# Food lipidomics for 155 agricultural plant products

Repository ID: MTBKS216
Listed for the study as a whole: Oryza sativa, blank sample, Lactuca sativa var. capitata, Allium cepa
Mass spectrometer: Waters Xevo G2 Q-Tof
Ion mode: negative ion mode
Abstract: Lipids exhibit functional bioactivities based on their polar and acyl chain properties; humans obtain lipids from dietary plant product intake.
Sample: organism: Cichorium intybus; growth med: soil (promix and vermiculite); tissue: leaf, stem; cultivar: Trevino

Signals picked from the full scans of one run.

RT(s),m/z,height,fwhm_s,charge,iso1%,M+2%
80,106.041,1.5e2,5,-,-,-
80,711.345,5.2e2,4,1,43,-
80,676.357,5.3e2,4,-,-,-
80,773.331,3.3e2,2,-,-,-
80,256.959,1.6e2,3,-,-,-
80,142.882,2.7e2,7,-,-,-
81,210.951,4.0e2,4,-,-,-
81,320.716,2.2e2,5,-,-,-
81,123.058,2.0e2,2,-,-,-
81,195.809,2.0e2,3,-,-,-
81,474.263,1.8e2,2,-,-,-
81,187.862,1.6e2,2,-,-,-
81,722.374,7.2e2,3,-,-,-
81,134.862,4.2e2,2,-,-,-
81,671.476,2.8e2,2,-,-,-
81,835.338,2.5e2,3,-,-,-
81,132.866,1.7e2,4,-,-,-
81,160.841,2.5e2,2,-,-,-
81,474.256,2.4e2,3,-,-,-
82,199.807,3.1e2,3,-,-,-
82,195.813,4.0e2,4,-,-,-
82,162.840,2.8e2,2,-,-,-
82,318.727,1.6e2,3,-,-,-
83,160.846,3.7e2,2,-,-,-
83,162.844,2.0e2,2,-,-,-
83,325.190,1.9e2,2,-,-,-
84,255.820,4.1e2,5,-,-,-
84,220.846,3.0e2,2,-,-,-
84,197.807,4.0e2,3,-,-,-
84,318.721,1.6e2,2,-,-,-
84,472.348,3.0e2,2,-,-,-
84,106.046,1.6e2,2,-,-,-
85,255.825,4.4e2,4,-,-,-
85,160.844,3.1e2,2,-,-,-
85,162.837,1.8e2,8,-,-,-
86,134.866,2.3e2,3,-,-,-
86,562.310,4.6e2,3,-,-,-
86,693.440,2.1e2,1,-,-,-
86,293.178,2.8e2,3,-,-,-
86,132.869,1.7e2,6,-,-,-
87,180.840,6.4e2,15,-,-,-
87,199.808,2.9e2,2,-,-,-
87,261.892,2.6e2,2,-,-,-
87,320.718,2.0e2,4,-,-,-
87,257.824,3.4e2,5,-,-,-
87,482.262,4.0e2,1,-,-,-
87,295.227,3.5e2,2,-,-,-
88,206.968,2.2e2,3,-,-,-
88,589.305,1.8e2,3,-,-,-
88,253.095,2.4e2,4,-,-,-
89,195.811,2.6e2,5,-,-,-
90,602.196,2.6e2,10,-,-,-
91,676.145,6.5e2,8,-,-,-
91,671.465,2.3e2,9,-,-,-
91,1080.556,2.2e2,4,-,-,-
91,839.502,6.2e2,3,-,-,-
91,639.183,3.4e2,8,-,-,-
91,695.467,2.6e2,5,-,-,-
91,602.314,2.5e2,4,-,-,-
92,641.180,2.8e2,3,-,-,-
92,195.812,2.2e2,7,-,-,-
93,341.054,2.5e2,3,-,-,-
93,1081.513,1.6e2,4,-,-,-
94,611.275,4.3e2,11,-,-,-
94,278.216,4.2e2,5,-,-,-
94,162.840,2.2e2,6,-,-,-
94,144.882,1.9e2,7,-,-,-
94,134.036,1.6e2,8,-,-,-
95,640.172,6.6e2,11,-,-,-
95,674.150,6.2e2,11,-,-,-
95,447.248,4.4e2,6,-,-,-
96,598.326,3.9e2,7,-,-,-
96,484.276,2.8e2,4,-,-,-
97,447.255,5.3e2,4,-,-,-
98,409.293,6.3e2,5,-,-,-
99,666.060,4.0e2,8,-,-,-
99,174.956,2.3e2,4,-,-,-
99,142.882,1.7e2,5,-,-,-
99,252.995,1.5e2,4,-,-,-
99,693.450,3.2e2,1,-,-,-
99,255.822,3.5e2,2,-,-,-
99,136.052,1.6e2,4,-,-,-
100,667.068,3.1e2,7,-,-,-
100,695.457,2.8e2,6,-,-,-
100,178.976,1.7e2,6,-,-,-
100,671.458,3.6e2,5,-,-,-
100,142.886,1.8e2,2,-,-,-
101,603.304,5.3e2,3,-,-,-
101,158.979,3.8e2,3,-,-,-
101,160.842,2.7e2,2,-,-,-
101,565.326,1.9e2,4,-,-,-
101,322.717,3.5e2,3,-,-,-
101,672.462,3.2e2,2,-,-,-
101,604.296,3.0e2,3,-,-,-
102,693.446,2.4e2,6,-,-,-
102,137.013,2.0e2,2,-,-,-
102,106.038,2.0e2,3,-,-,-
102,137.008,2.0e2,4,-,-,-
103,158.978,5.9e2,1,-,-,-
103,695.454,3.9e2,2,-,-,-
